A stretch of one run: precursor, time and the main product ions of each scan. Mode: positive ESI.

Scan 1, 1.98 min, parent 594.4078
strong (>30%): 577.389 576.388 255.213
medium (5-30%): 578.390 547.364 435.281 273.225 257.225 256.213 161.135 150.099 147.115 114.122

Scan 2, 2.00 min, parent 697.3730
strong (>30%): 697.363
medium (5-30%): 622.025
weak (<5%): 381.185 339.211 217.133

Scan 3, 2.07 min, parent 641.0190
strong (>30%): 602.021
medium (5-30%): 637.969 619.988 603.021 583.007 582.032 542.009 540.003 538.009 518.005 395.977 293.191 222.113
weak (<5%): 622.086 622.020 455.982 163.047

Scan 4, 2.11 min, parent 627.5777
strong (>30%): 625.042 624.033 622.029
medium (5-30%): 623.968 623.032 543.011 542.009 540.011 487.053 478.003 413.974 403.033 395.969 379.035 361.017 288.057 287.057 237.027 212.924 201.009 161.018 111.045

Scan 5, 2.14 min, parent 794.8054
strong (>30%): 263.139 110.072
medium (5-30%): 792.343 764.338 729.935 655.280 580.272 577.280 527.740 492.222 464.211 421.179 415.199 367.161 350.144 311.135 310.142 283.139 264.142 252.137 235.119 213.089

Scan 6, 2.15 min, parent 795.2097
strong (>30%): 263.139 110.072
medium (5-30%): 711.925 655.285 580.247 492.217 464.214 443.200 421.701 415.206 400.198 382.179 372.163 352.126 350.145 311.137 310.138 264.142 213.091 209.103 155.082 93.047

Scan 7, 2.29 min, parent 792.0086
strong (>30%): 263.138 110.072
medium (5-30%): 764.354 655.283 615.796 577.776 577.280 528.245 527.743 492.217 464.215 400.200 382.183 350.147 322.147 311.135 310.140 283.137 264.142 235.122 209.101 155.082

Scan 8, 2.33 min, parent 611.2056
strong (>30%): 303.086
medium (5-30%): 576.391 435.273 304.090 303.046 255.205 195.026 178.055 177.056 153.020 129.057
weak (<5%): 577.386 413.117 357.224 285.072 263.047 256.217 245.040 219.024 147.115 130.067 85.030

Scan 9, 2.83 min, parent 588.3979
strong (>30%): 571.384 570.383 558.015 255.211 136.113
medium (5-30%): 586.048 574.394 572.387 559.007 455.987 435.273 329.966 278.138 245.931 161.134 157.091 147.116 135.098 134.097 133.082 109.063 89.056

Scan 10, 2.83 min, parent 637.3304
strong (>30%): 344.172 343.165
medium (5-30%): 602.026 513.241 512.242 469.257 345.174
weak (<5%): 634.338 622.026 538.010 512.174 512.136 470.270 468.244 396.237 346.176 339.224 271.139 211.104 180.103 168.078 154.055

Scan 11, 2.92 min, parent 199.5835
strong (>30%): 196.077 183.026 165.071 139.056
medium (5-30%): 198.035 185.022 184.027 179.071 177.053 176.935 174.996 166.073 159.023 151.054 140.040 135.948 128.951

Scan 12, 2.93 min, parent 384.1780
strong (>30%): 253.078 221.108
medium (5-30%): 279.095 255.073 254.082 247.121 222.110 210.037 158.119
weak (<5%): 281.090 280.098 248.127 228.051 226.079 221.070 212.045 211.040 200.070 184.018 132.102 121.058 107.085

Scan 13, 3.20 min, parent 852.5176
strong (>30%): 852.508
medium (5-30%): 850.493

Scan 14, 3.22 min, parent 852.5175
strong (>30%): 852.507
weak (<5%): 850.493

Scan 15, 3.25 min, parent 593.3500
strong (>30%): 470.262 468.247 345.177
medium (5-30%): 574.413 471.266 469.254 468.188 468.154 467.244 466.229 398.344 346.180 344.171 343.165 221.142 180.100 177.113 166.087 144.082 133.087 89.059
weak (<5%): 548.262

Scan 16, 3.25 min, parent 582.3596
strong (>30%): 580.410 579.407
medium (5-30%): 578.399 562.397 561.398 558.007 256.212 255.212 162.137 161.134 147.116 133.085
weak (<5%): 436.267 257.217 160.119 145.102 135.114 133.062 126.132 116.097 114.088 89.062

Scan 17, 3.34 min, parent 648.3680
strong (>30%): 648.362
medium (5-30%): 645.854 177.114 144.076 133.083
weak (<5%): 645.341 622.026 618.318 595.320 551.312 339.227 337.210 325.151 287.147 245.125 233.067 232.133 221.135 178.112 113.056 89.061 86.093

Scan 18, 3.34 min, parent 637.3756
strong (>30%): 602.017 177.113 133.085 89.060
medium (5-30%): 611.327 576.402 567.291 507.264 351.086 339.218 335.179 331.167 287.151 283.179 255.207 243.114 222.133 221.136 199.084 188.106 178.116 134.091

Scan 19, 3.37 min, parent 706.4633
strong (>30%): 704.432
medium (5-30%): 704.383 704.320 704.261 602.016 595.350 562.144 470.271 340.139 166.021 159.067 151.074

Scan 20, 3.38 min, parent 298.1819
strong (>30%): 285.158 272.150 213.138 212.130 211.124 166.086 126.090
medium (5-30%): 286.167 271.143 270.132 227.153 226.145 225.138 198.114 180.101 178.084 164.073 160.075 152.070 134.095 124.077 108.083

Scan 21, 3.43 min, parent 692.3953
strong (>30%): 692.387
medium (5-30%): 177.112 133.085
weak (<5%): 690.876 690.378 689.875 689.372 622.025 602.007 582.007 540.004 477.982 437.234 419.212 243.120 221.137 210.117 199.094 188.099 166.089 144.075 89.059

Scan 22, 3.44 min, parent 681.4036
strong (>30%): 177.112 133.085 89.060
medium (5-30%): 613.335 551.301 523.275 481.256 437.232 375.204 347.171 339.224 309.195 283.177 265.162 222.140 221.140 199.095 178.116 175.096 134.086 131.072 113.056

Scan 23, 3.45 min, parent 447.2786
strong (>30%): 430.329
medium (5-30%): 431.331 273.219 161.133 128.070 89.062
weak (<5%): 432.337 412.324 274.221 255.210 177.109 159.112 156.102 147.117 140.108 133.084 129.073 128.047 128.023 114.095 102.072 87.047

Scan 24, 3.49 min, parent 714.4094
strong (>30%): 714.399
medium (5-30%): 711.393 188.102 177.112 133.085
weak (<5%): 712.908 712.403 711.895 657.357 613.327 481.254 331.172 287.147 283.170 265.168 251.089 221.138 199.090 166.086 144.073 134.090 89.056

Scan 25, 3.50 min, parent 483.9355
strong (>30%): 483.933 409.169 321.121 277.094 251.077 233.069 207.051 196.083 189.042 177.112
medium (5-30%): 481.923 463.242 391.156 283.179 222.106 221.141 199.091 177.055 174.073 166.092 133.084 133.061

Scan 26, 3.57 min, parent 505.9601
strong (>30%): 221.138 177.111 133.085 89.061
medium (5-30%): 481.267 435.211 393.204 375.198 349.183 321.120 287.144 277.096 251.079 243.114 233.069 207.055 189.045 174.072 166.089 152.059 144.078 139.052

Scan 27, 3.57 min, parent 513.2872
strong (>30%): 513.282 511.612 511.277 251.080 177.112 133.086
medium (5-30%): 321.120 303.111 277.098 262.122 240.113 233.068 221.140 218.096 210.117 207.055 188.100 182.058 166.088 144.075 138.032 89.060

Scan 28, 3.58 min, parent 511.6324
strong (>30%): 277.097 251.079 233.072 221.136 207.053 177.112 174.071 144.074 133.086
medium (5-30%): 321.122 303.111 262.123 252.083 240.113 218.100 196.086 189.043 166.088 138.032 89.061

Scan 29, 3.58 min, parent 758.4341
strong (>30%): 758.425
medium (5-30%): 755.416 177.112 144.079 133.084
weak (<5%): 756.931 756.413 755.912 622.019 526.310 391.189 331.172 309.196 243.117 232.139 221.137 188.101 178.111 166.087 134.085 108.092 89.055

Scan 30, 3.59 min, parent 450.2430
strong (>30%): 325.154
medium (5-30%): 431.336 430.331 326.158 310.132
weak (<5%): 450.238 448.343 432.337 327.161 311.135 307.141 273.219 265.132 255.210 252.123 251.116 250.111 237.102 161.132 160.077 128.069 126.093

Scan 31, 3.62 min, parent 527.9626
strong (>30%): 527.957 526.283 525.951 277.098 177.110 133.086
medium (5-30%): 409.170 321.119 284.133 283.176 251.076 240.114 233.072 221.141 218.100 207.055 204.073 197.080 189.042 188.103 166.092 144.076

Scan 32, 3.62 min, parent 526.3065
strong (>30%): 277.098 251.079 233.067 221.138 207.053 196.088 177.112 166.091 133.085 89.061
medium (5-30%): 321.119 284.137 283.173 240.115 199.095 197.082 188.101 182.061 174.076 152.059 144.075 134.090

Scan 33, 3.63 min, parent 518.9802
strong (>30%): 221.139 177.113 133.086
medium (5-30%): 481.260 479.256 437.234 435.215 419.231 393.214 331.174 283.176 261.102 232.124 207.053 196.087 188.104 178.118 174.074 152.058 144.078 137.061 89.062

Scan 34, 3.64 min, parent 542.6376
strong (>30%): 540.960 540.625 277.098 251.079 221.138 207.051 188.103 182.058 177.109 144.078 133.088 89.061
medium (5-30%): 507.272 481.252 321.124 303.108 233.072 232.128 210.115 196.086 174.073 134.087

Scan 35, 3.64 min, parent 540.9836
strong (>30%): 221.137 177.112 144.077 133.085
medium (5-30%): 481.263 284.142 283.174 277.095 262.128 251.079 233.073 210.114 188.105 174.074 166.088 147.040 89.061

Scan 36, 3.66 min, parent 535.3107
strong (>30%): 221.137 177.110 133.086
medium (5-30%): 525.290 523.275 419.225 393.208 375.191 349.188 321.124 302.989 287.143 283.180 277.096 251.076 199.095 196.086 188.102 178.115 166.091 144.078 89.061

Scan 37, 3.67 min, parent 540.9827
strong (>30%): 251.082 177.112 144.078 133.085
medium (5-30%): 525.290 479.242 375.206 321.119 287.143 277.094 249.039 243.123 233.069 221.140 218.100 207.053 199.092 188.101 183.078 166.091 146.091 89.061

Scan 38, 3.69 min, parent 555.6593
strong (>30%): 277.094 251.082 233.072 221.138 188.102 177.112 144.078 133.085
medium (5-30%): 375.202 321.117 283.176 262.127 240.111 218.101 210.117 199.093 174.072 166.088 160.045 138.030 89.060

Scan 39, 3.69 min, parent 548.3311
strong (>30%): 221.138 177.113 133.085 89.062
medium (5-30%): 525.290 481.263 437.240 422.240 419.226 393.200 375.201 347.172 309.196 299.198 287.148 277.094 199.097 196.083 188.100 174.076 166.091 144.075

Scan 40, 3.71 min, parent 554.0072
strong (>30%): 177.112 133.087 89.061
medium (5-30%): 525.284 523.264 481.262 437.238 435.227 409.168 393.206 321.117 305.157 287.145 277.100 251.081 221.138 210.117 188.102 179.127 178.117 134.086 87.046

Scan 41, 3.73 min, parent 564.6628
strong (>30%): 422.244 221.137 177.112 133.086
medium (5-30%): 547.325 525.283 441.265 437.232 435.214 423.250 393.210 375.202 315.168 283.175 239.148 188.100 178.115 174.073 166.091 144.078 134.088 89.061

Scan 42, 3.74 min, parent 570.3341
strong (>30%): 188.102 177.113 144.077 133.086
medium (5-30%): 507.270 481.267 437.224 393.207 305.154 283.178 277.097 254.145 251.079 233.067 232.126 221.139 218.103 210.119 199.092 166.092 160.046 89.058

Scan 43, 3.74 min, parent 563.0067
strong (>30%): 221.139 177.112 133.087 89.061
medium (5-30%): 547.331 525.287 481.260 437.233 423.252 422.241 393.207 331.175 315.170 283.171 196.088 188.101 174.073 166.089 144.079 134.092 131.068 102.070

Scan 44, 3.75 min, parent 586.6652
strong (>30%): 586.659
medium (5-30%): 584.986 584.656 558.019 251.081 221.142 210.115 188.104 177.112 166.090 144.078 133.085
weak (<5%): 525.290 309.191 277.095 233.072 232.132 199.096 89.060

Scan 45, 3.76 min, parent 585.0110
strong (>30%): 558.012 188.103 177.112 166.091 144.077 133.087 89.060
medium (5-30%): 569.315 525.286 375.202 277.099 251.081 233.069 221.138 210.116 207.052 199.093

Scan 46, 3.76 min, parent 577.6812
strong (>30%): 221.137 177.111 133.087 89.061
medium (5-30%): 569.314 551.311 525.280 437.239 435.226 393.212 331.174 309.192 287.150 283.176 277.090 239.151 232.134 210.115 188.104 174.076 166.092 144.077

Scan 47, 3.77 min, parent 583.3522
strong (>30%): 558.017 221.140 177.110 133.086 89.061
medium (5-30%): 570.322 523.276 481.252 393.213 349.182 287.145 277.097 251.081 233.069 207.054 199.096 182.059 166.091 144.077 131.068 115.079 102.068

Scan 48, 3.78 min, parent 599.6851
strong (>30%): 221.139 188.104 177.110 144.078 133.085 89.060
medium (5-30%): 479.246 375.196 337.208 277.096 251.081 243.114 232.129 210.116 196.084 182.057 175.089 166.087 138.033 134.089

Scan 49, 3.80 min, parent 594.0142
strong (>30%): 221.136 177.112 133.085
medium (5-30%): 569.321 481.262 470.267 450.159 425.261 393.211 309.191 283.173 265.165 199.094 188.103 178.117 175.097 166.092 152.061 144.078 133.066 90.064 89.061

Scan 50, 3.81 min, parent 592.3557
strong (>30%): 177.110 133.085 89.060
medium (5-30%): 481.260 437.240 435.214 393.210 330.022 309.190 283.173 265.162 221.142 196.093 188.103 178.116 175.096 159.103 155.099 144.075 134.090 131.068 124.079

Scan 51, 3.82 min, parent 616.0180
strong (>30%): 614.009 221.139 188.102 177.110 166.089 144.079 133.085
medium (5-30%): 614.344 613.333 595.320 435.218 351.085 331.171 283.175 254.146 243.115 210.115 161.050 138.037 89.061

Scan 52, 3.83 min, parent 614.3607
strong (>30%): 221.137 177.110 144.078 133.086
medium (5-30%): 569.318 567.295 463.248 435.220 419.221 331.165 321.107 287.150 283.171 243.119 199.096 188.100 175.096 166.094 160.048 134.087 133.067 89.059

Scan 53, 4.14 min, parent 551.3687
strong (>30%): 426.273 301.189 300.181
medium (5-30%): 549.341 427.277 302.192 299.173
weak (<5%): 428.283 425.267 424.259 303.192 241.172 227.152 180.101 166.087 136.111 126.090

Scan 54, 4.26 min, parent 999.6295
strong (>30%): 455.316 453.295 439.318 438.306 437.302 419.291 391.299 235.129 203.182 201.164 189.163
medium (5-30%): 481.294 435.293 409.311 392.297 247.170 199.151 191.179 191.145 187.146 185.133 163.147

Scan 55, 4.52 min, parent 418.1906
strong (>30%): 289.129 244.096
medium (5-30%): 290.135 287.117 245.100 130.067 119.049
weak (<5%): 416.348 367.158 313.205 288.146 274.115 243.094 242.115 230.116 203.021 193.090 184.115 170.991 131.067 91.054

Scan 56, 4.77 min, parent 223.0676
strong (>30%): 209.012 207.031 191.000
medium (5-30%): 214.976 213.004 211.008 210.010 208.030 196.974 191.998 178.971 176.981 171.013 169.032 146.019 115.006

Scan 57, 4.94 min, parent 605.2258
strong (>30%): 480.129
medium (5-30%): 482.123 481.131 479.125 407.096 406.095 339.218 315.046 126.089
weak (<5%): 602.316 483.179 482.171 393.095 379.175 366.171 363.833 337.209 327.115 316.055 296.094 210.114 103.036

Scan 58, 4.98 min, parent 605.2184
strong (>30%): 480.130
medium (5-30%): 482.135 481.132 315.050
weak (<5%): 480.021 479.128 478.115 462.121 451.130 438.114 420.102 406.088 400.224 378.095 339.213 329.086 329.024 316.054 255.208 215.174 160.075 126.089

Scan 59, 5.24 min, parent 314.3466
strong (>30%): 314.342
medium (5-30%): 312.325 219.108 200.188 186.223 174.186 172.168 149.060 139.080

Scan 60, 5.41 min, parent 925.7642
strong (>30%): 187.107
medium (5-30%): 923.027 922.014 612.369 533.336 473.302 472.290 409.163 330.133 329.187 242.188 209.089 188.111 136.078 129.103
weak (<5%): 767.488 765.095 686.386 507.176 475.345 300.155 113.048

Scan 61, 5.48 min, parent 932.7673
strong (>30%): 187.107
medium (5-30%): 499.298 316.152 298.137 242.188 209.094 188.110 187.078
weak (<5%): 612.375 500.282 493.300 481.277 461.159 429.254 334.170 330.126 315.172 297.168 293.108 217.047 210.099 136.073

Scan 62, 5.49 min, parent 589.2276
strong (>30%): 464.133
medium (5-30%): 565.269 558.012 475.995 465.132 464.076 417.349 413.970 303.179 270.189 269.134 199.151
weak (<5%): 461.204

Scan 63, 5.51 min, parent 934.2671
strong (>30%): 187.107
medium (5-30%): 499.286 316.151 298.138 242.184 209.092 188.111 129.104
weak (<5%): 622.032 612.368 592.255 500.277 481.277 479.185 428.243 300.157 299.168 240.129 210.095 136.075 102.054 84.081

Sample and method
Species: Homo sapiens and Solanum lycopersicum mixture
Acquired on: maXis
Sample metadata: serum percent: 40; extract: 70/30 methanol/water, SPE Oasis HLB; material: mixture of human serum (NIST SRM 1950), human fecal extracts and tomato seedling extract
Study: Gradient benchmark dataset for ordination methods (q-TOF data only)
